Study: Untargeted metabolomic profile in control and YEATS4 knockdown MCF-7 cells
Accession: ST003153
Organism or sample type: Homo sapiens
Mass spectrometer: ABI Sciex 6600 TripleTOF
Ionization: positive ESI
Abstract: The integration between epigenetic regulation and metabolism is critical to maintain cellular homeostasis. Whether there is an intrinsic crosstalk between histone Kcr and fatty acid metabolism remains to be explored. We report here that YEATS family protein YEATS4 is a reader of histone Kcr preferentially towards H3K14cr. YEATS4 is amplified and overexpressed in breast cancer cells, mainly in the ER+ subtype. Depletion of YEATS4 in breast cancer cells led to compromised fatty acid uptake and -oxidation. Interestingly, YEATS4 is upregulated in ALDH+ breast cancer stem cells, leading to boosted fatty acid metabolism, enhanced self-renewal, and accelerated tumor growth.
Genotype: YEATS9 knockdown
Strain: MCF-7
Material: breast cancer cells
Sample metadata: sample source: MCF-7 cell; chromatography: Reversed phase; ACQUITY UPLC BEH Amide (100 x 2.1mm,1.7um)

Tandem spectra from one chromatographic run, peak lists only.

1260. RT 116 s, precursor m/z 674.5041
Product m/z:
184.077,664.521,533.475,86.100,185.087,523.492,608.420,88.949,141.976,185.221,230.186,237.218,244.217,292.886,316.758,352.170,356.145,439.056
height:
999,251,119,41,41,41,41,21,21,21,21,21,21,21,21,21,21,21

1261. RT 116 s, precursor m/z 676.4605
Product m/z:
184.081,86.098
height:
999,11

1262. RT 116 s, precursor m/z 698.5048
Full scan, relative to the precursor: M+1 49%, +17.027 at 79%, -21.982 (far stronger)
Product m/z:
184.079,676.523,698.503,639.421,515.426,146.988,468.319,493.443,535.505
height:
999,820,383,98,39,29,19,19,19

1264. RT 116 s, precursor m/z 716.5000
Product m/z:
575.532,184.081,700.514,641.448,657.421,517.445,86.098
height:
999,180,140,44,42,16,13

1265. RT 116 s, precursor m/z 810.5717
Product m/z:
575.525,184.081,716.554,657.421,669.577,730.568,185.086,186.085,262.073,60.083,86.096,125.003,205.160,462.314,792.566,44.063,184.220,196.995
height:
999,726,113,73,73,58,44,44,44,29,29,29,29,29,29,15,15,15

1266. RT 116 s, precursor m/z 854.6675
Product m/z:
184.079,810.642,854.659,544.365,88.880,185.095,196.126,262.057,394.068,410.865,425.667,468.784,492.367,502.314,510.788,522.383,523.498,531.325
height:
999,691,670,191,64,64,64,64,64,64,64,64,64,64,64,64,64,64

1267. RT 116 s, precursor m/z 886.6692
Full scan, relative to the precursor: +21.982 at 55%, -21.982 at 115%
Product m/z:
886.679,184.081,854.654,292.222,868.606,50.001,78.019,214.750,277.072,312.373,330.316,352.687,409.013,414.694,469.201,519.807,532.748,536.839
height:
999,258,206,103,103,52,52,52,52,52,52,52,52,52,52,52,52,52

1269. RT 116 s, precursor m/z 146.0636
Product m/z:
77.045,91.057,118.072,128.053,44.035,54.980,56.051,57.070,70.884,78.045,82.029,83.101,92.062,119.075,129.052,41.058,44.939,47.066
height:
999,999,999,999,500,500,500,500,500,500,500,500,500,500,500,428,428,428

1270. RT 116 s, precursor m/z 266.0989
Product m/z:
136.065,266.100,119.038,131.039,186.094,224.990,57.033,59.048,73.031,78.989,87.000,100.088,100.887,101.060,103.037,120.083,122.065,123.059
height:
999,96,57,38,38,38,19,19,19,19,19,19,19,19,19,19,19,19

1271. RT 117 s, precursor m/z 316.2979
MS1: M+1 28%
Product m/z:
60.047,280.272,67.053,136.062,42.034,130.066,250.258,256.115,71.089,79.057,81.076,83.056,93.074,95.077,97.106,104.927,109.108,121.100
height:
999,776,317,238,159,159,159,159,79,79,79,79,79,79,79,79,79,79

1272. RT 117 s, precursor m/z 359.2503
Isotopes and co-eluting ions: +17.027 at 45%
Product m/z:
238.228,296.221,269.118,313.246,314.236,342.233,67.054,121.103,132.011,203.184,279.201,316.330,342.105,81.074,83.091,86.989,95.084,97.015
height:
999,997,460,276,276,276,184,184,184,184,184,184,184,92,92,92,92,92

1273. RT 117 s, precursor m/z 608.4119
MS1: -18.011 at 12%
Product m/z:
133.088,591.371,89.063,177.122,221.146,238.230,45.035,62.944,64.064,87.028,131.074,148.183,148.866,153.168,184.089,275.743,279.189,288.121
height:
999,626,470,470,313,313,157,157,157,157,157,157,157,157,157,157,157,157

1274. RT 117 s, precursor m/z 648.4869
Product m/z:
184.077,648.494,133.097,507.471,631.366,46.045,89.063,130.917,155.070,177.124,183.961,191.797,243.137,279.795,305.175,348.131,368.965,386.444
height:
999,324,79,79,79,39,39,39,39,39,39,39,39,39,39,39,39,39

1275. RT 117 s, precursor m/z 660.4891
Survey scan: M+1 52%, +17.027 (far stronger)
Product m/z:
519.464,184.077,323.992,648.508,73.901,86.099,89.045,121.111,150.096,187.922,260.807,261.150,271.906,288.780,292.946,310.040,339.676,351.991
height:
999,322,89,89,45,45,45,45,45,45,45,45,45,45,45,45,45,45

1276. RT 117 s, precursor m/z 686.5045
Product m/z:
545.480,686.495,431.109,519.470,627.427,184.083,341.025,355.075,356.092,430.112,503.408,96.087,147.066,209.037,221.090,227.143,234.092,271.966
height:
999,893,721,577,577,433,288,288,288,288,288,144,144,144,144,144,144,144

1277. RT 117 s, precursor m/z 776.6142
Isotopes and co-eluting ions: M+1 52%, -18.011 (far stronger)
Product m/z:
776.611,184.079,758.596,185.074,186.091,545.474,635.529,686.480,716.487,774.216,49.057,86.101,104.111,125.003,189.026,193.035,208.137,226.938
height:
999,654,57,27,18,18,18,18,18,18,9,9,9,9,9,9,9,9

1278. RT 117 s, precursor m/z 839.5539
Product m/z:
776.607,184.074,754.564,758.599,821.595,185.082,698.614,86.099,170.071,177.169,276.820,344.976,347.979,388.309,420.391,467.067,467.468,476.861
height:
999,394,236,141,141,94,94,47,47,47,47,47,47,47,47,47,47,47

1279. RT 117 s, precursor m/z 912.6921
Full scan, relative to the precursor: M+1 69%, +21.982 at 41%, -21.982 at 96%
Product m/z:
912.683,839.634,184.079,390.086,443.508,754.575,57.952,125.002,172.019,234.849,262.055,317.964,320.901,321.898,417.314,454.203,457.164,475.913
height:
999,403,303,202,202,202,101,101,101,101,101,101,101,101,101,101,101,101

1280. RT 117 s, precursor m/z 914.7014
Product m/z:
914.701,912.696,184.089,413.936,83.101,108.128,128.839,151.126,210.851,330.393,360.049,373.240,403.433,424.902,446.802,467.383,538.798,565.873
height:
999,803,401,401,201,201,201,201,201,201,201,201,201,201,201,201,201,201

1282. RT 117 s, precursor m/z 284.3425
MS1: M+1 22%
Product m/z:
284.341,60.082,57.070,58.071,67.054,71.087,85.100,93.073,136.069,211.079,44.920,55.056,79.053,81.070,92.022,95.085,97.113,109.111
height:
999,98,78,39,39,39,39,39,39,39,20,20,20,20,20,20,20,20

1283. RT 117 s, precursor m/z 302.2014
Product m/z:
284.341,302.201,232.122,240.275,60.046,95.088,41.041,57.061,69.054,71.085,75.046,81.070,88.083,107.087,109.103,112.010,123.120,127.129
height:
999,819,583,583,233,233,117,117,117,117,117,117,117,117,117,117,117,117

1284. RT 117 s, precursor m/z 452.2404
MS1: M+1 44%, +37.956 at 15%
Product m/z:
120.084,279.184,240.277,302.204,337.871,61.010,74.939,89.058,104.053,132.103,133.066,136.072,146.069,151.081,159.110,184.037,210.086,232.122
height:
999,245,123,123,123,61,61,61,61,61,61,61,61,61,61,61,61,61

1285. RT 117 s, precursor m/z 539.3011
Product m/z:
385.285,367.336,282.061,284.068,311.246,155.014,293.242,539.297,109.103,129.058,131.087,148.075,227.185,229.055,281.059,283.060,418.043,83.053
height:
999,889,711,711,711,533,533,533,356,356,356,356,356,356,356,356,356,178

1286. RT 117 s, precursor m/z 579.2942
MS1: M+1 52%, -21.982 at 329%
Product m/z:
195.014,120.006,91.058,95.036,111.952,130.093,133.092,145.838,192.071,201.165,215.137,246.259,251.848,299.367,337.902,342.979,343.901,370.094
height:
999,666,333,333,333,333,333,333,333,333,333,333,333,333,333,333,333,333

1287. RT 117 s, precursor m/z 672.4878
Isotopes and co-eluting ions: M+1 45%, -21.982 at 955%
Product m/z:
184.075,672.482,146.982,489.418,579.284,613.408,81.016,86.094,89.061,92.072,164.082,215.247,258.093,284.274,294.015,374.863,378.209,399.976
height:
999,887,214,214,214,214,107,107,107,107,107,107,107,107,107,107,107,107

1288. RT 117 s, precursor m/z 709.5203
Product m/z:
184.077,186.081,185.080,672.453,187.089,692.495,80.041,104.109,115.039,124.998,129.960,143.817,217.998,225.165,238.154,260.018,264.865,314.249
height:
999,509,301,164,109,109,55,55,55,55,55,55,55,55,55,55,55,55

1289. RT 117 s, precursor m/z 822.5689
Product m/z:
184.081,804.571,709.574,681.628,763.504,805.556,820.096,125.002,128.048,185.078,186.075,239.951,255.059,287.294,455.998,499.939,521.458,534.387
height:
999,524,247,124,124,124,124,62,62,62,62,62,62,62,62,62,62,62

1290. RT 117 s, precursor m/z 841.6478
Product m/z:
822.569,184.083,804.583,48.967,103.899,377.968,393.401,423.318,449.170,450.493,533.075,574.561,604.163,608.194,625.513,685.375,700.562,731.236
height:
999,803,803,201,201,201,201,201,201,201,201,201,201,201,201,201,201,201

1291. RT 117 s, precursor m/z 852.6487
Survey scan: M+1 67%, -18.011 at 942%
Product m/z:
184.079,233.823,577.533,728.560,771.555,834.665,841.521,126.833,133.075,334.935,342.812,349.779,378.228,421.239,495.455,528.995,544.358,547.711
height:
999,273,273,273,273,273,273,136,136,136,136,136,136,136,136,136,136,136

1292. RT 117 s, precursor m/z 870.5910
Product m/z:
852.589,184.081,344.720,785.499,834.588,59.073,160.049,185.062,241.115,257.130,262.068,273.865,275.169,379.749,387.146,399.277,411.304,429.663
height:
999,750,500,500,500,250,250,250,250,250,250,250,250,250,250,250,250,250

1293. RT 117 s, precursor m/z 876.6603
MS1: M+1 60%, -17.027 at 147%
Product m/z:
876.651,184.081,626.234,752.538,817.559,858.632,870.524,130.055,132.109,162.975,173.958,185.788,269.840,307.262,345.932,363.176,366.787,374.259
height:
999,602,401,401,401,401,401,201,201,201,201,201,201,201,201,201,201,201

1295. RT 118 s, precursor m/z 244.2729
Product m/z:
69.073,121.104,95.088,71.089,83.088,130.069,163.153,93.073,57.074,81.075,180.184,43.059,55.056,67.056,79.061,85.108,97.106,107.090
height:
999,981,846,660,656,606,550,537,377,377,377,283,283,283,283,283,283,283

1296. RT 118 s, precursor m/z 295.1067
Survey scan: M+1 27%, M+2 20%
Product m/z:
130.072,136.070,93.073,166.094,244.272,43.042,52.971,57.072,68.051,74.995,75.102,95.084,96.048,101.931,102.043,111.025,133.103,139.078
height:
999,999,666,666,666,333,333,333,333,333,333,333,333,333,333,333,333,333

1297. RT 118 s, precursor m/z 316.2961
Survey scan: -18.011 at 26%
Product m/z:
60.045,256.110,280.277,82.066,83.087,157.082,158.084,250.260,271.144,278.245,57.073,67.055,69.076,70.061,71.068,79.055,88.054,105.059
height:
999,731,439,292,292,292,292,292,292,292,146,146,146,146,146,146,146,146

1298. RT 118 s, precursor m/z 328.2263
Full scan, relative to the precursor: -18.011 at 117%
Product m/z:
98.989,138.058,208.143,254.164,60.048,77.053,140.111,180.074,184.146,190.131,191.114,236.132,310.221,55.022,57.073,91.099,102.043,130.064
height:
999,999,749,749,500,500,500,500,500,500,500,500,500,250,250,250,250,250

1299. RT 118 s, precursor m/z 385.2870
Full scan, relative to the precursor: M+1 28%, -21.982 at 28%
Product m/z:
71.088,86.096,93.076,117.077,295.209,340.275,55.054,67.052,82.931,107.087,120.067,120.999,156.055,178.965,192.235,206.236,265.181,293.186
height:
999,999,999,999,999,999,500,500,500,500,500,500,500,500,500,500,500,500

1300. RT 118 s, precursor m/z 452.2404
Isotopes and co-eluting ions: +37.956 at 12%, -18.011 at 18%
Product m/z:
120.083,86.099,279.179,146.072,311.274,352.740,110.976,136.072,174.062,184.045,230.781,233.174,234.242,288.954,289.346,295.984,308.831,317.203
height:
999,241,241,181,121,121,60,60,60,60,60,60,60,60,60,60,60,60

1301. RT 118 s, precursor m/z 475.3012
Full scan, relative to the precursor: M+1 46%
Product m/z:
193.035,211.049,339.296,120.086,137.003,155.019,279.177,67.889,81.074,83.087,98.986,121.939,135.070,136.067,161.102,183.080,228.101,284.118
height:
999,999,999,666,666,666,666,333,333,333,333,333,333,333,333,333,333,333

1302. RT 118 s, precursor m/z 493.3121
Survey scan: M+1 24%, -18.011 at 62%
Product m/z:
339.296,155.015,475.306,265.270,83.086,81.072,95.088,97.103,109.079,121.107,135.119,247.250,458.159,69.069,98.986,107.070,107.970,111.124
height:
999,340,199,159,119,80,80,80,80,80,80,80,80,40,40,40,40,40

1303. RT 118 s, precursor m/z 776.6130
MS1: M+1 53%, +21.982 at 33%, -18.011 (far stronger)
Product m/z:
776.615,184.079,758.591,635.525,86.101,104.108,125.002,185.084,186.085,339.309,509.290,716.494,717.472,71.074,98.986,155.017,206.038,245.827
height:
999,664,103,28,19,19,19,19,19,19,19,19,19,9,9,9,9,9

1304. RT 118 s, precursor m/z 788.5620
Product m/z:
184.081,776.623,185.082,647.517,770.595,186.089,758.599,86.097,337.300,611.491,629.594,786.197,87.098,104.109,125.003,249.097,339.293,342.196
height:
999,355,166,122,97,56,56,37,37,37,37,37,19,19,19,19,19,19

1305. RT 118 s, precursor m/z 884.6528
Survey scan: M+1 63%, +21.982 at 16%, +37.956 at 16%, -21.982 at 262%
Product m/z:
884.659,788.642,184.077,647.524,770.595,866.643,70.975,185.087,414.665,477.327,640.114,701.541,715.817,719.375,731.540,745.503,783.594,786.204
height:
999,436,226,53,53,53,26,26,26,26,26,26,26,26,26,26,26,26

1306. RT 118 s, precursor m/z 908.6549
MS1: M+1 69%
Product m/z:
908.654,884.642,184.079,654.578,246.826,313.238,317.341,338.222,355.355,419.953,569.868,580.804,590.756,594.180,607.581,702.006,727.528,785.468
height:
999,442,354,98,49,49,49,49,49,49,49,49,49,49,49,49,49,49

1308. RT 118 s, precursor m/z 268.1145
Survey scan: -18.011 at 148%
Product m/z:
136.067,59.051,81.046,123.080,210.150,238.143,55.023,57.034,71.013,83.083,101.063,111.057,122.076,124.081,125.091,131.066,137.069,139.097
height:
999,160,160,160,160,160,80,80,80,80,80,80,80,80,80,80,80,80

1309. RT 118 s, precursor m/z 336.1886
Product m/z:
336.186,105.069,103.055,136.065,232.116,45.037,71.086,79.061,81.043,83.948,126.055,131.036,161.086,177.118,218.087,234.120,245.074,256.104
height:
999,645,120,120,120,60,60,60,60,60,60,60,60,60,60,60,60,60

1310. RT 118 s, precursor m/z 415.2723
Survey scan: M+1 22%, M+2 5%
Product m/z:
169.103,141.108,70.067,86.096,247.173,134.083,229.166,282.191,144.068,157.140,336.184,185.139,300.206,397.272,215.113,254.207,310.181,381.076
height:
999,295,273,195,141,140,70,61,49,49,49,37,37,37,24,24,24,24

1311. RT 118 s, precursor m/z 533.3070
Product m/z:
533.299,169.101,195.010,176.998,143.024,229.166,269.061,282.198,339.298,42.964,48.939,57.055,70.074,73.026,87.042,133.077,141.108,144.016
height:
999,360,288,216,144,144,144,144,144,72,72,72,72,72,72,72,72,72

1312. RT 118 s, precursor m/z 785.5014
Product m/z:
184.077,700.521,185.086,86.100,533.309,626.548,644.574,727.555,767.587,758.247,81.067,104.109,149.158,162.814,186.085,224.773,227.209,252.120
height:
999,90,88,45,45,34,34,34,34,22,11,11,11,11,11,11,11,11

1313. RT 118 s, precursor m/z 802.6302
Product m/z:
785.634,802.635,184.083,784.626,700.518,743.510,146.986,185.084,642.570,701.522,64.909,125.022,152.168,185.819,286.754,288.305,346.973,375.358
height:
999,982,937,508,115,86,57,57,57,57,29,29,29,29,29,29,29,29

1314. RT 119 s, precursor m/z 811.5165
Product m/z:
184.079,726.524,185.086,802.615,784.610,670.582,186.087,262.071,263.062,265.225,302.820,693.546,731.575,60.082,88.898,140.874,212.100,238.842
height:
999,324,315,296,245,124,83,83,83,83,83,83,83,41,41,41,41,41

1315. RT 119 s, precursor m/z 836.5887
Product m/z:
184.077,811.643,385.279,185.080,262.055,726.524,86.098,125.002,452.318,526.322,695.576,51.074,174.055,185.886,186.073,189.976,267.707,282.281
height:
999,188,81,61,61,61,41,41,41,41,41,20,20,20,20,20,20,20

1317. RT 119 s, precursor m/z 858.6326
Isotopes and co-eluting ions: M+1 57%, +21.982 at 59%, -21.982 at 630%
Product m/z:
858.632,184.081,850.653,363.881,726.509,832.608,67.929,105.085,111.133,115.995,177.942,232.829,256.074,262.060,274.049,278.776,355.305,366.117
height:
999,178,178,119,119,119,59,59,59,59,59,59,59,59,59,59,59,59

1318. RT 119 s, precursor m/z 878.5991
Product m/z:
878.596,858.632,184.085,754.552,780.596,860.668,47.977,83.976,120.000,219.984,433.002,453.266,562.185,572.065,580.963,650.270,652.455,671.801
height:
999,444,356,267,178,178,89,89,89,89,89,89,89,89,89,89,89,89

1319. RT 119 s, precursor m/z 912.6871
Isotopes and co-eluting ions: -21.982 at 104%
Product m/z:
912.700,184.076,878.625,95.868,96.884,118.152,268.789,354.024,489.275,503.317,562.029,623.498,650.435,761.056,774.561,780.584,794.490,857.595
height:
999,300,180,60,60,60,60,60,60,60,60,60,60,60,60,60,60,60

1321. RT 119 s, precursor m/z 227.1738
Product m/z:
67.056,69.073,84.093,86.065,97.103,42.035,55.059,56.981,68.051,71.084,73.040,79.055,81.079,82.076,83.089,96.084,98.103,121.106
height:
999,999,999,999,999,500,500,500,500,500,500,500,500,500,500,500,500,500

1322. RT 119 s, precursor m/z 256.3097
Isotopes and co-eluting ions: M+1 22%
Product m/z:
256.311,60.082,57.072,43.057,71.086,102.981,105.074,44.052,45.037,55.055,58.063,70.067,83.039,85.105,89.062,97.103,101.065,107.054
height:
999,329,70,35,35,35,35,18,18,18,18,18,18,18,18,18,18,18

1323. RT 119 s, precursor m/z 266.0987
Product m/z:
136.067,266.097,73.030,119.042,256.313,103.042,45.037,94.038,124.073,56.050,59.050,60.075,78.987,80.047,85.033,87.044,92.027,100.078
height:
999,94,56,56,56,34,22,22,22,11,11,11,11,11,11,11,11,11

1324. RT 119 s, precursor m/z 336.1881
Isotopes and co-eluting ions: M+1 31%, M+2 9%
Product m/z:
105.071,103.058,136.074,232.131,77.040,176.076,79.055,92.910,95.132,113.865,115.044,144.828,160.041,173.094,177.043,205.081,205.814,216.178
height:
999,133,100,100,67,67,33,33,33,33,33,33,33,33,33,33,33,33

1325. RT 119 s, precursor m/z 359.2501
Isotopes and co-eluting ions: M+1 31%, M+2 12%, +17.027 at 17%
Product m/z:
238.223,296.219,97.012,314.221,342.222,279.196,336.189,221.195,313.248,359.250,76.024,81.072,83.053,86.010,87.026,88.040,95.085,101.044
height:
999,769,388,322,302,211,211,169,127,127,85,85,85,85,85,85,85,85

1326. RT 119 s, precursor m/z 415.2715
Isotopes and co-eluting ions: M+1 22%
Product m/z:
169.103,141.106,70.067,134.081,282.191,86.099,247.178,229.164,300.209,185.133,238.225,328.207,397.255,144.073,157.140,254.198,296.226,314.234
height:
999,605,543,241,206,195,137,103,96,57,57,57,57,38,38,38,38,38

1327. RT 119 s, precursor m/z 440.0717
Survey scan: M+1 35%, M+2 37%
Product m/z:
440.073,139.036,169.105,229.162,134.083,141.106,300.209,70.060,73.103,86.100,137.150,217.214,280.235,282.198,299.090,300.041,302.048,317.749
height:
999,337,253,253,169,169,169,84,84,84,84,84,84,84,84,84,84,84

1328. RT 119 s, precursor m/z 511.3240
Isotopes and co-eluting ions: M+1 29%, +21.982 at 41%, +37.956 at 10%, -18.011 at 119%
Product m/z:
339.309,155.017,475.297,95.092,98.986,173.024,265.273,69.070,81.073,83.090,97.109,111.117,123.126,163.151,167.146,229.064,247.067,340.317
height:
999,87,62,46,46,46,46,31,31,31,31,31,31,31,31,31,31,31

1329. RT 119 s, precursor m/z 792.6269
Product m/z:
651.565,184.079,339.301,774.604,516.320,765.470,52.968,67.056,133.088,136.020,141.991,185.082,228.915,247.067,265.259,269.277,341.303,343.193
height:
999,824,470,160,107,107,53,53,53,53,53,53,53,53,53,53,53,53

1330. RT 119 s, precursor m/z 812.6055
Product m/z:
184.079,361.285,792.617,502.321,651.536,671.590,727.555,185.087,186.093,262.060,452.333,484.280,754.556,810.122,43.901,44.052,93.050,142.036
height:
999,446,277,233,233,233,140,93,93,93,93,93,93,93,47,47,47,47

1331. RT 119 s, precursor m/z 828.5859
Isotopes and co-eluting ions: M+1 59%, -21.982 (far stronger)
Product m/z:
812.640,184.083,754.552,452.348,645.516,671.521,730.560,753.557,769.535,810.586,85.927,99.095,134.933,186.072,251.208,262.073,361.280,367.307
height:
999,489,367,245,245,245,245,245,245,245,122,122,122,122,122,122,122,122

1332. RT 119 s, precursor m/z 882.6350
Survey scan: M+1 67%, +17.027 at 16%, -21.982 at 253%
Product m/z:
184.079,828.595,427.879,864.605,42.068,193.076,218.762,230.858,242.846,286.754,327.286,356.145,414.454,440.541,454.170,486.314,495.866,573.881
height:
999,761,267,267,134,134,134,134,134,134,134,134,134,134,134,134,134,134

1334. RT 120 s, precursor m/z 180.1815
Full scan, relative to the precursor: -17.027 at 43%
Product m/z:
107.054,45.035,56.967,69.072,95.040,138.137,46.030,55.058,62.933,65.046,67.059,77.040,81.021,82.044,86.036,90.037,93.066,96.081
height:
999,610,305,305,305,305,153,153,153,153,153,153,153,153,153,153,153,153

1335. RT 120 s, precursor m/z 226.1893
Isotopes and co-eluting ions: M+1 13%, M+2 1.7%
Product m/z:
55.054,83.087,69.073,95.086,81.072,79.056,107.087,97.102,57.071,41.039,93.072,43.054,121.103,67.054,100.078,156.180,70.064,111.084
height:
999,898,853,684,527,500,473,460,450,401,272,271,271,234,234,234,187,187

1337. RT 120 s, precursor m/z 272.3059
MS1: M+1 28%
Product m/z:
70.070,62.061,93.073,272.302,71.088,75.028,44.053,57.073,85.102,141.110,43.020,81.997,88.037,91.058,95.051,97.095,104.074,107.095
height:
999,799,799,799,599,599,400,400,400,400,200,200,200,200,200,200,200,200

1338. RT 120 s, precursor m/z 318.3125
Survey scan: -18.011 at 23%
Product m/z:
60.045,148.085,226.229,91.057,136.067,252.281,270.288,282.281,57.067,58.021,61.030,66.929,87.056,89.062,95.084,102.123,109.099,110.104
height:
999,599,599,400,400,400,400,400,200,200,200,200,200,200,200,200,200,200

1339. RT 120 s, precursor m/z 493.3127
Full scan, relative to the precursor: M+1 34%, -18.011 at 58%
Product m/z:
339.304,155.016,83.087,265.264,475.307,69.072,95.092,109.087,149.134,211.043,282.290,49.903,59.017,67.060,81.076,85.103,97.105,111.121
height:
999,591,109,109,109,73,73,73,73,73,73,36,36,36,36,36,36,36

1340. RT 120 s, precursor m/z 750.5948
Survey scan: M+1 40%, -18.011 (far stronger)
Product m/z:
750.593,184.081,339.304,86.100,185.086,475.288,477.334,478.348,493.350,495.343,609.537,732.587,748.250,60.998,71.075,104.111,109.082,137.934
height:
999,567,64,32,32,32,32,32,32,32,32,32,32,16,16,16,16,16

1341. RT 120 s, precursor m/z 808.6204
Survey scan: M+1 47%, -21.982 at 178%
Product m/z:
808.623,184.079,750.582,667.557,749.539,86.101,185.082,186.091,262.060,790.582
height:
999,423,18,11,10,7,7,5,5,5

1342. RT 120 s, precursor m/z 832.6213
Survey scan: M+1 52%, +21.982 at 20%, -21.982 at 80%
Product m/z:
832.617,184.081,808.623,749.539,830.024,86.098,277.267,429.104,522.399,667.550,796.504,71.074,113.948,116.842,125.002,166.067,185.080,212.122
height:
999,483,447,21,21,16,10,10,10,10,10,5,5,5,5,5,5,5
